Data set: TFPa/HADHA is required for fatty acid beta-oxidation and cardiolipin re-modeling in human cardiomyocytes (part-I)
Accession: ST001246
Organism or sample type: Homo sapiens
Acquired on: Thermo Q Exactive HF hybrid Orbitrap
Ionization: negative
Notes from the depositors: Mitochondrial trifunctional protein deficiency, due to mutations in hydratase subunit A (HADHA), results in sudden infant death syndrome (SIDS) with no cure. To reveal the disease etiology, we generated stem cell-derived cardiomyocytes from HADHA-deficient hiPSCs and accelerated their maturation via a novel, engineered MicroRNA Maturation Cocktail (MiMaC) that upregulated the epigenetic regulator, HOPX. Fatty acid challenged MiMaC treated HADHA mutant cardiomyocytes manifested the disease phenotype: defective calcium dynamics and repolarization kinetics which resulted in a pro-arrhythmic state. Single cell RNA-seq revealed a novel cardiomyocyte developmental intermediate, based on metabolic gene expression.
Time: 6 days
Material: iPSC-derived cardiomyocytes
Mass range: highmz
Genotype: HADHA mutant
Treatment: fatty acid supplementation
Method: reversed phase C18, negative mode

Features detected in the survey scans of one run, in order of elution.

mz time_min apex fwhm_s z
1548.1212 5.37 1.4e5 8 1
1646.1546 5.37 9.2e4 4 -
1221.0266 5.37 6.8e4 2 1
1648.1593 5.37 4.9e4 3 1
1245.0249 5.37 3.1e4 2 1
1647.1578 5.38 8.4e4 4 -
1575.2130 5.38 4.4e4 2 1
1274.0554 5.38 3.7e4 3 -
1737.1583 5.38 3.0e4 5 1
1247.0416 5.38 5.5e4 3 1
1940.9449 5.39 9.4e4 4 1
1579.9798 5.39 6.8e4 2 -
1912.9142 5.39 4.5e4 5 -
1577.0226 5.39 4.3e4 1 -
1289.0479 5.39 3.6e4 2 1
1489.1115 5.39 1.8e4 1 -
1557.1267 5.39 4.3e4 5 -
1941.4372 5.39 5.0e4 4 1
1679.9765 5.39 1.9e4 2 -
1939.4381 5.39 1.3e5 4 2
1264.0397 5.39 1.8e4 1 -
1578.7869 5.39 1.8e4 1 -
1577.9239 5.40 1.4e5 4 1
1913.9251 5.40 1.3e5 4 -
1913.4236 5.40 1.2e5 4 1
1505.1332 5.40 1.2e5 4 1
1958.4489 5.40 5.6e4 2 -
1578.5501 5.40 2.8e4 3 -
1471.0969 5.40 2.8e4 3 -
1915.9354 5.40 2.3e4 4 -
1938.9340 5.40 8.1e4 4 -
1578.4811 5.40 5.8e4 3 2
1958.9642 5.40 4.9e4 2 1
1612.1843 5.40 4.0e4 6 -
1577.0538 5.41 3.8e4 2 -
1487.1138 5.41 9.9e4 4 1
1914.9334 5.41 7.9e4 4 -
1959.4538 5.41 4.6e4 3 1
1580.4875 5.41 2.5e4 3 -
1957.9568 5.41 2.2e4 2 -
1507.1392 5.42 2.4e4 2 -
1470.0872 5.42 2.3e4 3 -
1736.1543 5.42 2.8e4 5 -
1351.9387 5.43 5.2e4 3 2
1731.7273 5.43 3.5e4 2 2
1479.9853 5.43 2.6e4 11 -
1945.3025 5.43 2.3e4 2 1
1964.4452 5.44 1.9e4 3 -
1490.0599 5.45 3.4e4 3 1
1589.1881 5.45 3.3e4 5 -
1951.4399 5.45 1.9e4 1 2
1745.7404 5.45 1.8e4 1 1
1450.0839 5.45 5.8e4 3 1
1364.9463 5.45 2.2e4 1 2
1531.1498 5.45 2.0e4 2 -
1963.9380 5.45 1.8e4 2 1
1328.0520 5.46 6.2e4 3 1
1499.0654 5.46 4.8e4 4 -
1710.1875 5.46 2.5e4 4 1
1977.4554 5.46 2.2e4 3 1
1356.0995 5.46 1.9e4 3 -
1441.0413 5.46 1.7e4 3 -
1686.1861 5.46 9.6e4 2 1
1260.0245 5.46 5.9e4 3 1
1542.0886 5.46 5.9e4 2 1
1672.1725 5.46 5.5e4 2 1
1664.1863 5.46 4.7e4 3 1
1546.1201 5.46 4.1e4 3 1
1965.4505 5.46 3.4e4 4 -
1505.0696 5.46 3.3e4 1 -
1650.1684 5.46 2.7e4 2 1
1977.9578 5.46 2.3e4 2 2
1377.9558 5.46 2.2e4 3 2
1532.1015 5.46 2.0e4 2 -
1380.9409 5.46 1.9e4 2 -
1690.1997 5.46 1.8e4 2 -
1712.2035 5.47 1.1e5 4 1
1574.1335 5.47 1.0e5 6 -
1300.0556 5.47 6.5e4 3 1
1736.2030 5.47 6.0e4 3 1
1704.2173 5.47 4.3e4 3 1
1722.1856 5.47 2.9e4 3 1
1630.4533 5.47 2.4e4 3 -
1369.8561 5.47 2.2e4 2 1
1627.1709 5.48 9.8e4 5 -
1715.2049 5.48 3.2e4 4 -
1990.4629 5.48 1.7e4 3 2
1265.0500 5.49 1.2e5 4 1
1666.2002 5.49 7.4e4 4 1
1382.1173 5.49 5.3e4 3 1
1334.0785 5.49 1.9e4 3 -
1698.1879 5.49 9.1e4 4 1
1979.9695 5.49 3.1e4 2 1
1966.4591 5.50 3.2e4 5 2
1626.1676 5.50 1.2e5 6 -
1714.2095 5.50 5.7e4 4 -
1979.4664 5.50 3.1e4 4 1
1788.1892 5.50 2.0e4 4 1
1575.1362 5.51 9.1e4 7 -
1625.1627 5.51 3.7e4 6 -
1451.0684 5.51 3.2e4 4 -
1684.1841 5.51 2.5e4 3 1
1689.1955 5.51 2.3e4 6 -
1648.1554 5.51 2.2e4 1 -
1572.2070 5.51 2.0e4 3 -
1513.1326 5.51 7.9e4 4 -
1467.0575 5.51 6.2e4 3 -
1609.1532 5.51 4.7e4 3 -
1275.8278 5.51 2.0e4 3 1
1329.9274 5.52 1.9e4 3 -
1567.1082 5.52 1.8e4 2 -
1249.8139 5.52 7.3e4 4 1
1466.0507 5.52 6.4e4 3 -
1452.1317 5.52 5.4e4 4 1
1464.1244 5.52 5.2e4 3 1
1624.1583 5.52 3.7e4 6 -
1449.1377 5.52 2.9e4 2 -
1494.0826 5.52 2.6e4 4 -
1588.1816 5.52 2.5e4 2 -
1596.1161 5.52 2.1e4 4 1
1364.0651 5.52 2.0e4 4 -
1650.1656 5.52 1.8e4 2 -
1612.1900 5.53 7.7e4 4 1
1570.0999 5.53 4.7e4 3 1
1598.1653 5.53 3.9e4 2 1
1573.2058 5.53 2.2e4 3 -
1330.9290 5.53 2.0e4 3 -
1472.1021 5.53 1.7e4 2 -
1638.2078 5.53 4.1e4 5 1
1363.0589 5.54 1.9e4 3 -
1522.1206 5.54 1.4e5 4 1
1454.0567 5.54 1.3e5 3 1
1525.1316 5.54 2.7e4 4 -
1697.7789 5.54 2.2e4 3 1
1497.1170 5.55 5.5e4 2 1
1539.1499 5.55 3.4e4 3 -
1608.1235 5.56 9.1e4 6 1
1483.0586 5.56 2.6e4 3 -
1634.1305 5.57 1.2e5 2 1
1341.8262 5.57 1.2e5 4 1
1211.7505 5.57 8.1e4 5 1
1611.1401 5.57 7.9e4 7 -
1280.0581 5.57 7.8e4 3 1
1480.0730 5.57 7.2e4 3 1
1563.1445 5.57 6.5e4 2 -
1620.1100 5.57 3.6e4 2 1
1660.1483 5.57 3.4e4 3 -
1471.1425 5.57 3.4e4 3 1
1441.0245 5.57 2.9e4 4 -
1746.7939 5.57 2.3e4 2 1
1552.3652 5.57 1.9e4 2 -
1710.1191 5.57 1.7e4 1 1
1662.1570 5.57 1.7e4 3 -
1336.0784 5.57 1.7e4 2 1
1379.9299 5.57 2.3e4 4 -
1290.8777 5.57 2.1e4 4 1
1531.1001 5.58 8.7e4 2 -
1283.8083 5.58 6.7e4 5 -
1535.3228 5.58 3.7e4 2 -
1327.8079 5.58 2.9e4 5 1
1213.7600 5.58 2.7e4 5 1
1633.0564 5.58 3.5e4 3 -
1444.0471 5.58 1.7e4 2 -
1338.8944 5.59 1.9e4 3 -
1380.9406 5.60 4.2e4 4 1
1533.8514 5.60 4.1e4 2 -
1356.0830 5.60 3.9e4 3 1
1314.0722 5.60 2.5e4 5 1
1632.0545 5.60 2.3e4 4 -
1353.8282 5.60 1.8e4 1 -
1307.8195 5.60 1.3e5 5 1
1413.0776 5.60 7.9e4 4 1
1541.1353 5.60 6.6e4 4 -
1303.0659 5.60 5.0e4 3 -
1534.3180 5.60 4.1e4 3 -
1265.8548 5.60 3.4e4 4 1
1510.3158 5.60 3.1e4 2 1
1284.8142 5.60 2.6e4 4 1
1595.2123 5.60 2.2e4 2 1
1579.9710 5.60 1.7e4 4 -
1367.8411 5.60 6.2e4 5 1
1471.0732 5.61 2.7e4 4 -
1610.1361 5.62 1.1e5 7 -
1540.1317 5.62 9.4e4 5 -
1582.0798 5.62 8.8e4 2 1
1531.1419 5.62 6.9e4 3 -
1548.0988 5.62 4.6e4 2 -
1524.0985 5.62 4.4e4 2 -
1566.1169 5.62 3.9e4 2 1
1389.0759 5.62 3.9e4 3 1
1661.1569 5.62 2.7e4 7 -
1571.2089 5.62 2.4e4 2 -
1310.8305 5.62 1.9e4 5 -
1356.9446 5.62 1.8e4 2 1
1417.0270 5.62 1.7e4 3 1
1559.0782 5.62 9.1e4 5 -
1612.1504 5.62 4.8e4 7 1
1516.1319 5.62 3.7e4 1 -
1614.0739 5.62 1.9e4 2 1
1606.1676 5.64 3.5e4 3 1
